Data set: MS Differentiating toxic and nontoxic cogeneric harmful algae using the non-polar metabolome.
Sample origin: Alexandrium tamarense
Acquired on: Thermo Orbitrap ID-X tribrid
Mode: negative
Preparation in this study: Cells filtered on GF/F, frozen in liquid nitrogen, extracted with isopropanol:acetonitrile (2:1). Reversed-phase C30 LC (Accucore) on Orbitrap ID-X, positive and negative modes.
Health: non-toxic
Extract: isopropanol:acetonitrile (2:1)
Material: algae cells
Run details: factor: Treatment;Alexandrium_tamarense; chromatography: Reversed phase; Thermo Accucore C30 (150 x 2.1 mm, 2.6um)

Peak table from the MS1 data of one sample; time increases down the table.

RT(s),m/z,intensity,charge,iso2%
363,999.561,2.0e5,1,-
363,345.104,1.6e5,-,-
363,308.998,1.5e5,-,-
363,276.992,1.2e5,-,-
363,241.011,1.1e5,-,-
364,519.027,9.6e4,-,-
364,273.017,1.1e5,-,-
365,719.594,1.7e5,1,-
365,204.989,1.1e5,-,-
365,435.007,1.0e5,-,-
365,505.011,9.8e4,-,-
366,299.099,3.1e5,-,-
366,1402.733,1.5e5,1,-
366,385.010,1.0e5,-,-
366,681.512,1.8e5,1,-
366,1016.569,1.0e5,-,-
367,730.541,1.4e5,1,-
368,638.553,4.9e5,1,51
368,794.554,1.8e5,-,-
368,826.561,1.5e5,-,-
368,1143.102,1.2e5,-,-
368,808.570,1.2e5,-,-
368,860.735,1.2e5,1,-
368,709.574,1.0e5,-,-
368,724.540,5.1e5,1,-
368,566.551,4.2e5,1,-
368,1170.089,4.1e5,1,31
368,762.548,2.7e5,1,-
368,744.557,2.4e5,1,-
368,712.551,2.0e5,1,-
368,706.541,1.8e5,1,-
368,1586.072,1.2e5,1,-
368,637.557,1.2e5,-,-
368,776.564,1.1e5,1,-
368,667.563,1.1e5,1,-
369,752.531,4.1e5,1,14
369,712.483,1.7e5,1,-
369,1241.795,1.2e5,1,-
369,158.975,5.5e5,-,-
369,1533.123,1.8e5,-,-
369,1563.136,1.2e5,1,70
370,1432.882,1.9e5,-,-
370,1000.575,1.8e5,1,-
370,723.535,1.8e5,-,-
370,1606.132,1.1e5,-,-
370,1331.847,1.9e5,1,-
370,827.565,1.6e5,1,-
370,1259.750,1.3e5,-,-
370,1067.581,1.3e5,-,-
371,1148.549,2.8e5,-,-
371,1962.149,2.3e5,1,107
371,212.911,1.5e5,-,-
371,1162.565,1.4e5,-,-
371,1225.575,1.1e5,1,-
371,1985.086,9.9e4,1,-
371,1576.131,4.2e5,1,69
371,173.436,2.7e5,-,-
371,1045.699,2.1e5,1,-
371,1121.698,1.6e5,1,-
371,1002.475,1.4e5,-,-
371,696.578,1.4e5,-,-
371,1952.147,1.3e5,1,-
371,1261.753,1.0e5,-,-
371,1003.465,1.0e5,-,-
372,1029.563,3.6e5,1,-
372,173.435,2.9e5,-,-
372,887.624,2.3e5,-,-
372,1431.879,2.2e5,-,-
372,697.878,1.9e5,2,-
372,1419.750,1.7e5,1,-
372,200.859,1.7e5,-,-
372,1266.675,1.6e5,1,-
372,1020.788,1.3e5,1,-
372,1069.531,1.2e5,-,-
372,1144.574,1.2e5,-,-
372,1433.887,1.2e5,-,-
372,1194.572,1.1e5,-,-
372,413.005,1.1e5,-,-
372,1215.535,1.1e5,-,-
372,551.034,1.0e5,-,-
372,1159.502,9.9e4,1,52
372,1099.552,1.5e5,1,-
372,1055.561,1.4e5,1,-
372,1149.551,1.2e5,-,-
372,1895.127,1.1e5,-,-
372,1850.526,9.9e4,-,-
372,1257.581,9.6e4,-,-
373,927.550,2.3e5,1,-
373,1111.497,2.1e5,1,-
373,1108.588,1.5e5,1,-
374,1082.561,4.7e5,1,-
374,1028.561,3.5e5,-,-
374,1147.546,3.2e5,-,-
374,1123.554,2.0e5,-,-
374,1085.536,1.6e5,1,-
374,1066.578,1.5e5,-,-
374,888.627,1.5e5,-,-
374,1143.571,1.3e5,-,-
374,1265.672,1.2e5,-,-
374,1143.539,1.2e5,1,-
